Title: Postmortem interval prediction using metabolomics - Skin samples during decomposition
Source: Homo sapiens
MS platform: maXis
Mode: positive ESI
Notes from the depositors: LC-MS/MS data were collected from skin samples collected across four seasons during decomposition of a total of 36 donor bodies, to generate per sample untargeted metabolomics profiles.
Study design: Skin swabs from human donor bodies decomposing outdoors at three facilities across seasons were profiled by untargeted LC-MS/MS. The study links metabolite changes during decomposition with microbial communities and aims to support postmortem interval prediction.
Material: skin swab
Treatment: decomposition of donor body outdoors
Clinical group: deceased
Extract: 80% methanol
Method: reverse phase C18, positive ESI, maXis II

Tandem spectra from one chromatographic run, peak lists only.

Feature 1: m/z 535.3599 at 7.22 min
124.0501, 11
171.1225, 10
181.1295, 11
191.1240, 8
207.1327, 100
208.1367, 10
240.1582, 9
249.1508, 14
250.1485, 8
251.1263, 59
253.0817, 10
266.1444, 10
267.1557, 40
295.2240, 9
298.1428, 33
299.1331, 11
325.1885, 12
353.2581, 9
532.3709, 14
533.3425, 35
533.3915, 12
535.3589, 94

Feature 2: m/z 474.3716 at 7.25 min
125.0975, 34
135.1142, 24
143.1039, 83
150.9968, 31
163.0640, 24
171.1059, 29
196.9008, 27
214.1262, 26
227.1234, 48
237.1095, 24
245.1339, 100
285.2377, 73
287.1135, 24
315.1902, 33
327.1302, 45
383.2141, 28
411.2971, 26
455.3255, 31
456.3127, 38
471.3301, 87
472.3135, 55
472.3635, 51

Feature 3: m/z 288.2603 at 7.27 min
85.1006, 1
95.0646, 2
95.0846, 9
97.1001, 2
109.1015, 4
110.0994, 2
111.1019, 2
111.1181, 3
112.1256, 1
123.1119, 3
137.1335, 5
193.1959, 4
211.1238, 2
211.2046, 100
212.2073, 13
213.1938, 2
229.2134, 2
247.2023, 1
269.1664, 3
269.2456, 30
270.2456, 4
271.2637, 2

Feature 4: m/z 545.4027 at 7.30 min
109.0989, 2
162.1303, 1
164.0736, 2
167.1103, 2
187.1048, 2
195.0535, 2
211.1454, 2
213.1395, 2
227.1619, 2
229.1136, 2
229.1463, 4
233.0813, 2
233.1095, 2
251.1222, 3
265.0833, 2
267.1671, 1
291.2632, 2
307.2613, 1
331.1898, 1
337.1033, 5
543.4578, 2
545.4004, 100

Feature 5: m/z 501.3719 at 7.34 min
97.0983, 7
181.1613, 4
199.1362, 5
200.1393, 6
201.1444, 4
223.0202, 4
227.1281, 27
239.1732, 4
245.0861, 4
245.1333, 14
293.2059, 5
297.2450, 4
311.2222, 5
311.2585, 16
319.2191, 5
481.3492, 7
482.2887, 7
482.3337, 5
499.3199, 5
499.3627, 6
499.3780, 6
501.3722, 100

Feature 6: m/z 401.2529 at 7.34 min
109.0965, 17
123.0801, 22
140.1100, 16
157.1199, 12
189.1132, 14
193.1168, 13
200.1285, 14
213.1470, 37
222.1059, 17
227.0898, 14
227.1313, 14
229.1432, 31
269.2269, 16
269.2501, 31
269.2804, 14
293.1592, 14
367.3300, 17
383.2416, 59
384.2186, 14
384.2523, 20
399.3094, 100
399.3666, 14

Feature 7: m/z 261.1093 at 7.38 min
123.1142, 2
175.1472, 2
189.1583, 2
242.2119, 2
245.2357, 2
259.0497, 1
261.1074, 100

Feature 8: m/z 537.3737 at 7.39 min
167.0730, 11
183.0973, 12
207.1006, 11
207.1369, 41
225.1100, 11
229.1149, 10
239.1273, 15
251.1315, 14
265.1297, 11
279.1406, 32
280.1500, 11
293.1712, 19
309.1972, 10
323.2262, 12
369.2281, 35
370.2352, 14
377.2534, 15
383.2413, 44
395.2739, 10
519.3851, 12
535.3610, 45
537.3785, 100

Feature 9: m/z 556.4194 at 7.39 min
109.1034, 6
127.1127, 5
167.1474, 4
191.1465, 4
199.1155, 3
209.1521, 29
210.1426, 3
212.1622, 3
227.1631, 100
228.1622, 12
229.1598, 5
240.1628, 5
259.2075, 4
260.2209, 4
277.1808, 4
277.2174, 4
311.2472, 3
335.2030, 4
553.3568, 4
554.3210, 4
554.4135, 4
556.4237, 6

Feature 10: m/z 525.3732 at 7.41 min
161.0971, 13
183.1396, 14
229.1170, 23
229.1451, 100
230.1465, 19
243.1540, 17
244.1368, 17
251.2313, 17
261.2252, 16
279.2307, 29
280.2419, 19
295.2339, 17
337.2753, 46
338.2748, 22
507.3531, 27
507.3739, 27
508.3992, 13
522.3547, 14
523.2026, 14
523.2856, 34
523.3392, 23
525.3676, 17

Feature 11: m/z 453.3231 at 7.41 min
109.1034, 15
127.0737, 11
135.1037, 12
145.0848, 11
184.1158, 11
187.1370, 11
191.1818, 14
247.2390, 15
265.2533, 16
275.2613, 11
279.2291, 16
295.2284, 14
323.1996, 10
335.2013, 14
336.1797, 18
339.2856, 15
351.1586, 12
435.3438, 27
436.3551, 13
451.2791, 71
451.3126, 53
453.3203, 100

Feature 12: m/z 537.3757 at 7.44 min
93.0728, 5
123.0769, 3
135.0978, 3
172.0258, 3
233.2313, 4
239.1249, 5
251.1872, 4
251.2330, 13
265.1399, 100
266.1421, 14
267.1551, 3
269.2470, 12
279.1526, 4
293.2020, 6
323.2258, 4
377.2688, 8
383.2442, 13
384.2411, 3
501.4813, 3
521.3716, 3
535.3893, 7
537.3782, 28

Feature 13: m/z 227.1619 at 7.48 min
93.0602, 16
99.0473, 13
100.0776, 12
109.0988, 16
110.1050, 18
111.0841, 14
123.0844, 9
151.1074, 26
153.0485, 11
153.0867, 11
163.1130, 11
166.0400, 12
167.1340, 27
169.1137, 10
173.1267, 11
181.1367, 13
183.0917, 13
191.1026, 12
209.1124, 12
209.1539, 100
209.1861, 15
227.1604, 51

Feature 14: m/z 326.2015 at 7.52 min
93.0719, 21
95.0847, 21
97.1013, 21
109.0676, 31
113.0929, 43
125.0899, 19
139.1144, 37
143.1126, 17
169.1256, 28
183.1310, 21
191.1436, 21
217.1333, 17
223.2076, 18
233.1925, 33
251.1907, 100
265.2336, 22
279.1895, 18
279.2276, 35
279.3263, 18
307.1885, 18
310.3245, 18
326.2039, 92

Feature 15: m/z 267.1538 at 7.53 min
99.0804, 69
110.1048, 65
112.9674, 68
131.9066, 46
143.1038, 48
169.1233, 61
169.1504, 62
171.1198, 73
191.1004, 100
202.9946, 46
206.1125, 48
207.1732, 67
209.1217, 69
209.1913, 65
210.1197, 67
223.1193, 66
231.1657, 56
233.2349, 85
238.2150, 48
246.0519, 48
249.1461, 75
251.2421, 68

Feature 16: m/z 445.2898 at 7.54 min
97.0900, 2
125.0554, 2
165.0634, 3
167.0726, 6
175.0954, 2
175.1149, 2
191.1122, 2
233.0742, 3
241.1805, 2
258.1882, 2
301.1480, 4
301.2113, 100
302.1713, 3
302.2185, 17
317.2161, 2
371.1607, 2
427.2359, 2
427.3144, 3
428.3205, 2
428.3537, 3
443.2918, 4
443.3432, 8

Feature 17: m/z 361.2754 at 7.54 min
105.0357, 61
106.0402, 12
106.0973, 3
121.1032, 11
123.0475, 100
123.1391, 3
124.0465, 9
125.0359, 7
163.0768, 44
163.1380, 10
164.0768, 7
186.1187, 9
268.2643, 10
303.1804, 9
315.2427, 6
341.2928, 4
359.1870, 10
359.2529, 67
361.2718, 36

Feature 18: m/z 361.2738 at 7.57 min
105.0186, 15
105.0729, 11
120.0480, 12
124.0416, 32
142.0941, 25
151.0378, 23
163.0741, 100
193.1154, 23
197.1502, 15
201.1195, 20
213.1138, 17
221.1263, 20
237.1728, 21
251.0502, 18
291.1918, 12
327.2240, 14
335.2737, 14
343.2232, 13
359.1304, 19
359.1923, 27
359.2502, 91
361.2773, 76

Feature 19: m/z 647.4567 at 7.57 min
195.1004, 55
207.0948, 51
208.1068, 25
221.1166, 36
249.1523, 45
250.1214, 47
253.1410, 23
264.1294, 22
277.2070, 38
291.1648, 41
291.2019, 41
317.1946, 35
319.2245, 26
333.1860, 41
335.1835, 83
337.1036, 100
349.1929, 41
350.1957, 26
351.2161, 43
351.2440, 24
379.1976, 25
645.4393, 53

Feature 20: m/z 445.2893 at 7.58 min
95.0844, 11
129.0861, 10
149.1236, 8
167.0628, 8
169.0505, 8
175.1086, 9
233.0683, 10
259.0361, 16
275.1872, 8
301.2085, 100
302.2281, 16
303.2377, 8
333.1052, 10
409.3514, 10
425.3644, 9
427.3517, 15
428.3328, 9
429.2558, 9
429.3524, 28
443.2861, 15
443.3467, 54
445.2949, 70

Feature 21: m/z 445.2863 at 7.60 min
95.0772, 22
149.0929, 21
167.1368, 22
179.0755, 28
231.1199, 29
245.2422, 27
275.1998, 25
291.2044, 23
301.1437, 22
301.1828, 42
301.2167, 100
302.2009, 33
303.2266, 24
315.0891, 23
389.1303, 32
389.1610, 30
393.3346, 22
425.3097, 25
425.3415, 36
427.3957, 24
443.2441, 22
443.3163, 81

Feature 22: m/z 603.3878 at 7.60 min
117.0876, 10
161.0987, 9
205.0853, 27
207.0991, 25
247.0902, 9
247.1292, 82
248.1292, 11
249.1451, 15
250.1415, 14
259.0370, 10
289.1359, 30
291.1193, 42
292.1235, 15
306.1475, 14
307.1514, 24
309.1735, 10
338.1302, 32
365.1304, 14
601.3068, 64
601.3749, 13
601.4040, 13
603.3907, 100

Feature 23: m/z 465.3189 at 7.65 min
154.1220, 7
163.1451, 8
167.0537, 9
189.1145, 7
209.1143, 14
223.0939, 31
223.1442, 11
237.1037, 9
242.0757, 19
263.2295, 9
265.1400, 10
279.1599, 7
283.1684, 8
309.1690, 19
349.1923, 27
350.2054, 13
445.3763, 9
446.3798, 11
449.3877, 11
463.3161, 13
463.3442, 16
465.3223, 100

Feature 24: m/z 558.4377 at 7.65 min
95.0901, 3
109.1039, 11
123.0766, 4
127.1150, 7
169.1253, 4
173.1221, 5
173.1332, 7
191.1480, 6
205.1201, 5
207.1011, 3
207.1284, 4
209.1534, 31
227.1126, 8
227.1635, 100
228.1658, 23
249.0973, 3
249.1377, 4
267.1566, 5
300.0547, 4
337.2116, 4
339.2812, 4
556.4254, 8

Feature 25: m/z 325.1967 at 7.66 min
93.0639, 4
109.0946, 6
111.1076, 4
123.0803, 6
125.0977, 5
137.0927, 4
149.1189, 5
152.0767, 6
158.1051, 7
161.0741, 4
167.1525, 6
180.1593, 6
193.1983, 6
211.1375, 6
225.1306, 4
245.2284, 7
263.2372, 11
265.2434, 4
269.1537, 4
288.1692, 6
291.1958, 5
325.1967, 100

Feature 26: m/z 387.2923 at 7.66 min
105.0384, 100
107.0356, 6
117.0532, 4
123.0471, 59
124.0483, 12
125.0490, 5
173.1046, 7
175.1199, 5
184.1769, 7
203.1871, 4
213.1406, 17
227.1624, 6
270.1003, 5
293.2101, 3
313.1385, 5
328.2387, 6
351.1952, 5
372.2560, 4
385.2048, 3
385.2958, 5
385.3378, 4
385.3810, 5

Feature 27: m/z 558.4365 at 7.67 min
121.1012, 4
127.0957, 3
149.1335, 3
151.1165, 5
173.1361, 3
189.1083, 3
191.1239, 3
207.1304, 3
209.1508, 18
227.1628, 100
228.1647, 12
242.2097, 5
249.1564, 3
257.1368, 3
264.1921, 2
267.1494, 3
273.1148, 2
279.0463, 2
295.2118, 4
297.2443, 2
335.2180, 3
556.4131, 5

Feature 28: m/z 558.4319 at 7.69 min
123.0807, 7
127.1114, 10
139.1063, 3
143.1066, 5
154.0976, 3
156.0838, 3
169.1202, 3
173.1258, 7
191.1420, 4
205.1206, 4
207.1285, 3
209.1524, 23
227.1630, 100
228.1063, 3
228.1653, 20
249.1100, 4
261.1071, 4
265.1418, 4
267.1594, 6
295.2657, 3
298.1339, 3
556.4146, 6

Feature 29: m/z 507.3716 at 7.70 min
123.0802, 10
137.0567, 11
167.0670, 9
189.1134, 11
194.1534, 100
195.1592, 16
205.0665, 10
207.0969, 9
210.1477, 14
213.1516, 32
221.1118, 15
223.1865, 11
235.1293, 75
236.1286, 9
295.2249, 9
335.2910, 9
337.2906, 10
338.2755, 11
347.2531, 10
449.3614, 10
505.2897, 12
505.3241, 21

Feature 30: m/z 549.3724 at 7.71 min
123.1144, 8
125.0998, 7
177.1252, 6
207.1121, 6
211.0955, 11
253.1487, 9
265.1470, 8
265.2430, 10
296.2455, 7
307.1465, 6
309.2757, 52
337.2576, 7
337.2771, 8
433.2557, 18
434.2521, 13
461.3231, 10
529.4878, 34
530.4951, 13
547.3579, 17
547.4219, 8
547.5063, 20
549.3724, 100

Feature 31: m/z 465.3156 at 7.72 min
121.1001, 9
125.0626, 9
126.0924, 8
155.1037, 8
159.1127, 13
165.0832, 12
166.1211, 11
185.0919, 8
189.1143, 8
213.1319, 8
241.1040, 8
263.0956, 9
299.0626, 9
307.2423, 8
335.1795, 38
349.2375, 14
445.3354, 12
445.3788, 9
447.3698, 9
463.2588, 13
463.3128, 28
465.3192, 100

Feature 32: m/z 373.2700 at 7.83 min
85.0494, 9
97.1021, 7
123.1069, 4
151.0878, 7
155.1048, 6
164.9689, 6
171.1365, 6
183.1306, 5
201.1024, 7
201.1290, 5
213.1496, 9
243.1832, 4
245.1753, 5
261.2160, 6
263.2350, 5
277.2264, 4
310.2384, 6
337.3162, 6
356.1889, 5
371.2141, 5
371.2538, 5
373.2661, 100

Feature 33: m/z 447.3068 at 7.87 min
107.0598, 3
125.0405, 3
129.0921, 3
167.0664, 16
177.0854, 3
200.8724, 3
221.1182, 3
249.1566, 3
279.1622, 3
287.1750, 3
303.2258, 100
304.2347, 17
305.2435, 3
315.1425, 3
389.1783, 8
427.3378, 3
429.3218, 3
445.1345, 4
445.2380, 21
445.3000, 3
445.3380, 8
447.3090, 13

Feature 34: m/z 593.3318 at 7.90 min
91.0532, 22
98.0729, 24
122.0694, 27
133.1024, 22
172.1394, 27
207.1086, 29
211.1324, 24
231.2143, 30
277.2104, 25
282.2182, 29
291.2029, 34
291.2677, 26
293.2057, 75
312.2199, 23
314.1957, 29
335.1905, 25
411.3387, 25
422.2341, 28
435.2889, 26
547.3430, 23
590.3942, 25
591.3834, 100

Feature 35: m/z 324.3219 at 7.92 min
121.0996, 34
135.1180, 35
139.1141, 25
141.0905, 23
153.1285, 28
182.1440, 18
185.1492, 41
191.1502, 34
197.0549, 19
212.1426, 24
217.1571, 29
220.1283, 37
223.2005, 23
247.2036, 23
265.2555, 100
266.2489, 66
269.1056, 22
283.2536, 43
289.1690, 26
307.2032, 22
309.2090, 24
322.2027, 22

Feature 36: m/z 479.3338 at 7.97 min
110.0987, 15
123.0707, 14
125.0778, 12
142.0775, 13
155.1080, 14
165.0929, 20
174.1372, 14
179.0707, 15
183.0999, 15
191.1053, 15
197.1267, 12
221.1111, 14
223.1297, 15
239.1172, 12
243.1046, 14
254.1076, 15
279.2309, 13
348.4077, 14
463.3543, 19
477.2585, 14
477.3176, 61
479.3404, 100

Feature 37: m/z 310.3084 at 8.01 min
109.1011, 2
121.1040, 2
123.0870, 2
153.1217, 2
156.1331, 3
184.1616, 2
189.0878, 2
193.1446, 2
195.1334, 3
209.1531, 5
215.0623, 2
254.2489, 2
256.2505, 3
268.2719, 2
291.1963, 2
291.3112, 2
293.2139, 4
294.1944, 2
294.2166, 2
298.2072, 3
308.1640, 3
310.3065, 100

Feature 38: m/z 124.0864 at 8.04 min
123.0912, 22
124.0874, 100

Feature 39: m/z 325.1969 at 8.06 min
95.0901, 7
122.1017, 8
135.1166, 8
153.1299, 7
171.1358, 6
191.1111, 6
191.1811, 10
198.1266, 7
199.1647, 7
233.1363, 6
248.2437, 5
265.2317, 11
265.2625, 12
269.1371, 6
283.2498, 6
285.2458, 7
306.2450, 4
320.6929, 5
323.1363, 8
323.2640, 6
323.3603, 5
325.1977, 100

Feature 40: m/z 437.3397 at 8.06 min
163.1463, 4
169.1001, 2
173.1296, 3
189.0834, 2
189.1349, 2
209.1534, 4
211.1450, 2
213.1167, 4
227.1438, 2
254.0491, 2
275.1776, 3
275.2430, 2
313.2451, 2
323.2807, 2
337.2748, 3
365.2794, 2
383.2849, 2
421.3556, 3
435.2924, 4
435.3188, 3
435.3660, 3
437.3429, 100

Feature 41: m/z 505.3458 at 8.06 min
133.0881, 8
137.1426, 9
139.1027, 8
145.1080, 11
168.1431, 13
211.1609, 9
213.1461, 11
222.1151, 8
227.1128, 9
240.1430, 9
242.1818, 9
293.2011, 10
293.2506, 9
323.2639, 10
323.2915, 15
361.2190, 13
361.2720, 100
362.2587, 22
444.3063, 9
503.3174, 14
503.4038, 8
505.3487, 92

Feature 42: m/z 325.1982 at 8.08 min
93.0697, 76
97.0665, 61
107.0893, 66
133.9655, 60
165.1225, 70
170.1264, 67
179.1004, 90
261.1567, 27
265.2539, 75
266.2592, 100
279.2125, 60
281.8084, 39
291.2415, 60
292.2245, 52

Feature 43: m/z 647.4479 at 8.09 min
175.0983, 13
181.0811, 18
181.1554, 17
207.0989, 33
249.1208, 14
249.1472, 31
275.1973, 17
291.1921, 100
333.2029, 19
335.1851, 82
350.2103, 18
351.1696, 18
351.2110, 64
352.2443, 32
365.1934, 13
382.1960, 33
384.1830, 18
490.3650, 15
631.4410, 17
644.4567, 15
645.4363, 44
645.4780, 43

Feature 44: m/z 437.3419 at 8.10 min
141.1124, 4
141.1280, 6
191.1057, 5
196.1203, 5
209.1631, 4
245.1984, 4
251.1617, 8
251.2030, 5
255.1692, 4
255.2086, 4
273.1906, 4
279.2143, 6
297.2662, 4
349.1275, 5
407.2980, 7
407.5016, 5
421.3618, 5
422.2969, 6
434.3261, 6
435.3250, 7
435.3844, 4
437.3364, 100

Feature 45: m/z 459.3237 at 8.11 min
97.1038, 13
109.0995, 11
127.0785, 13
131.0855, 11
159.0766, 10
165.1586, 24
171.1124, 11
182.1041, 13
187.1137, 14
201.1159, 15
240.2366, 11
244.2152, 10
275.1632, 11
297.2810, 23
403.3754, 14
406.3388, 11
411.3288, 10
439.3574, 25
440.3415, 13
441.3650, 23
457.3754, 54
459.3191, 100

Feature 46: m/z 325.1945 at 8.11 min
115.0673, 8
119.0840, 11
134.9995, 11
156.9908, 8
158.9803, 8
163.1059, 12
179.1299, 8
183.0990, 6
195.1837, 10
247.1429, 7
265.2029, 9
266.2465, 9
283.2619, 16
285.2764, 8
313.6826, 2
323.2708, 20
323.3003, 8
325.1922, 100

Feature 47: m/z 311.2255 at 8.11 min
107.0853, 36
127.1079, 27
143.0876, 41
143.1013, 61
145.0965, 30
151.1149, 68
152.1126, 44
162.0931, 49
177.1451, 50
197.1110, 45
235.7844, 15
237.2274, 29
241.0326, 50
241.2003, 31
257.1989, 56
293.1999, 100
294.2205, 29
295.1809, 50
309.1648, 49

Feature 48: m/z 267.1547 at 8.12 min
97.0977, 11
134.9666, 4
153.0733, 10
174.0972, 16
209.1165, 13
249.1870, 3
250.1216, 10
251.2030, 7
255.9029, 4
265.2199, 10
265.2543, 8
267.1535, 100

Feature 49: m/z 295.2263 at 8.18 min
91.0570, 31
99.0789, 18
125.0756, 29
136.1147, 23
151.0798, 26
162.1285, 19
165.1595, 24
169.1009, 9
178.1515, 32
179.1038, 34
180.1533, 28
183.1327, 9
185.1904, 5
188.1306, 15
195.1353, 36
203.1536, 21
212.1840, 17
254.1423, 30
276.1715, 31
277.2148, 100
279.2216, 12
293.2058, 66

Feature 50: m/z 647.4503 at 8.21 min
208.1067, 15
249.1478, 29
250.1541, 9
277.1935, 10
291.1931, 100
292.1929, 10
317.1836, 8
323.1924, 8
333.1984, 18
335.1398, 9
335.1848, 19
336.1650, 11
337.2667, 8
339.2892, 13
351.2081, 17
351.2662, 8
382.1841, 11
631.4691, 8
645.3624, 9
645.4154, 10
645.4694, 15
647.4496, 82

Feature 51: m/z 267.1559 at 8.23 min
95.0604, 12
111.0263, 13
124.0830, 12
170.1300, 5
195.1164, 13
205.1602, 12
207.1364, 12
209.1099, 9
210.9211, 5
248.2391, 12
249.1311, 11
267.1540, 100

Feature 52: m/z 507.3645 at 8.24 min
80.9498, 8
119.0855, 7
141.0947, 12
170.1107, 14
183.1064, 8
183.1346, 7
189.0967, 10
194.1373, 7
228.1350, 13
228.1595, 13
263.1637, 12
265.2306, 9
281.2248, 8
335.2459, 10
337.2652, 13
339.1758, 8
339.2033, 10
353.2292, 9
492.3484, 8
505.3199, 14
505.3651, 8
507.3580, 100

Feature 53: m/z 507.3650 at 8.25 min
109.0960, 12
111.0805, 12
125.1067, 9
167.0661, 12
177.1239, 9
195.1030, 9
213.1502, 14
214.1552, 10
224.2014, 9
228.1497, 13
229.1520, 11
251.1258, 15
263.1621, 37
292.1961, 9
323.2986, 10
347.2609, 13
473.2985, 9
491.3899, 11
504.3648, 10
505.3035, 11
505.3335, 11
507.3604, 100

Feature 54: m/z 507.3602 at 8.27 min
123.0798, 37
135.1124, 36
135.9771, 36
189.0917, 28
224.1355, 28
228.1562, 29
229.1263, 38
229.1470, 30
230.1476, 32
235.1302, 100
236.1327, 54
246.1644, 32
265.1083, 59
266.2067, 32
295.2717, 29
353.2272, 39
361.2417, 31
361.2680, 43
399.3068, 29
490.4191, 37
504.4024, 62
505.3530, 92

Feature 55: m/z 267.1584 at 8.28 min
125.0978, 73
190.0882, 76
232.9818, 33
249.1015, 91
249.1502, 100
250.0734, 49

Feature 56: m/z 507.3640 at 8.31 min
107.0870, 33
177.1774, 32
213.1421, 97
222.0764, 27
229.1364, 61
229.1862, 27
235.1299, 53
239.0566, 42
248.1738, 33
255.1646, 28
263.2450, 40
265.1385, 47
277.2234, 48
281.1664, 27
335.2574, 30
337.2732, 35
491.3730, 42
493.3726, 35
504.4034, 32
505.3039, 36
505.3709, 39
507.3681, 100

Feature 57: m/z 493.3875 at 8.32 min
83.0806, 16
95.0802, 17
123.0476, 16
133.1057, 17
173.1106, 18
179.1399, 21
199.1355, 28
211.1240, 29
215.1278, 16
217.1386, 22
225.1535, 19
242.2161, 24
245.0546, 18
251.0757, 18
269.2487, 20
322.2749, 16
337.0833, 18
337.2769, 20
476.3372, 17
491.3390, 17
491.3640, 20
493.3904, 100

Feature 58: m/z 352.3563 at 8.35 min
89.0619, 7
97.0860, 6
107.0867, 10
156.1366, 6
163.0990, 7
219.2109, 8
224.2093, 6
226.2021, 8
237.1518, 7
252.1156, 7
257.1590, 5
265.2612, 7
275.2701, 7
277.1990, 8
279.1934, 5
290.1114, 7
296.2814, 8
317.2991, 6
335.1874, 8
350.2205, 9
350.3246, 6
352.3557, 100

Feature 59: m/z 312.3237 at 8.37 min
88.0778, 8
96.0923, 7
107.0599, 7
149.0591, 5
155.1062, 7
156.1489, 5
181.1547, 8
185.0825, 6
185.1220, 6
188.8540, 5
189.1223, 5
196.1292, 6
211.1321, 6
215.1158, 6
217.1182, 8
251.1088, 6
276.2668, 4
277.1859, 9
293.1539, 6
293.2148, 18
309.2414, 5
312.3271, 100

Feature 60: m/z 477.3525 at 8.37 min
100.0733, 9
110.1023, 9
121.1027, 10
159.0999, 12
160.0831, 17
171.1102, 8
191.0800, 8
192.1354, 14
244.1539, 14
251.1661, 9
270.1381, 7
298.1065, 9
327.1523, 13
339.1026, 11
367.2264, 9
371.2465, 11
459.3537, 11
461.2826, 9
461.3314, 15
475.2888, 12
475.3319, 11
477.3588, 100

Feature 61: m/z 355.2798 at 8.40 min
109.1045, 20
111.1126, 14
151.1482, 14
163.1498, 27
167.1472, 17
179.1545, 12
207.1785, 23
227.1746, 16
235.1281, 15
245.2306, 13
247.2491, 13
249.2200, 18
253.2535, 16
255.2300, 17
259.1946, 16
263.2373, 19
279.1947, 14
281.2523, 13
312.3195, 23
353.2155, 20
353.3498, 14
355.2833, 100

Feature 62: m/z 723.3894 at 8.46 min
117.0890, 7
131.0694, 7
140.0796, 6
142.1228, 6
214.1585, 8
267.2031, 7
293.2154, 7
296.2221, 11
337.1492, 7
399.2364, 7
408.3091, 6
499.1266, 7
499.1532, 7
521.2724, 10
521.3515, 7
555.2090, 16
667.3275, 12
667.3561, 12
668.3752, 7
720.3721, 7
721.3806, 7
723.3918, 100

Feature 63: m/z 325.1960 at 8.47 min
95.0848, 6
97.1037, 7
99.0473, 6
167.0637, 6
170.0908, 4
177.1266, 2
185.1178, 8
185.1503, 7
225.1828, 8
250.1481, 5
267.2034, 6
306.1753, 8
307.2225, 5
323.0593, 5
323.1498, 5
323.2225, 7
323.2793, 22
325.1980, 100
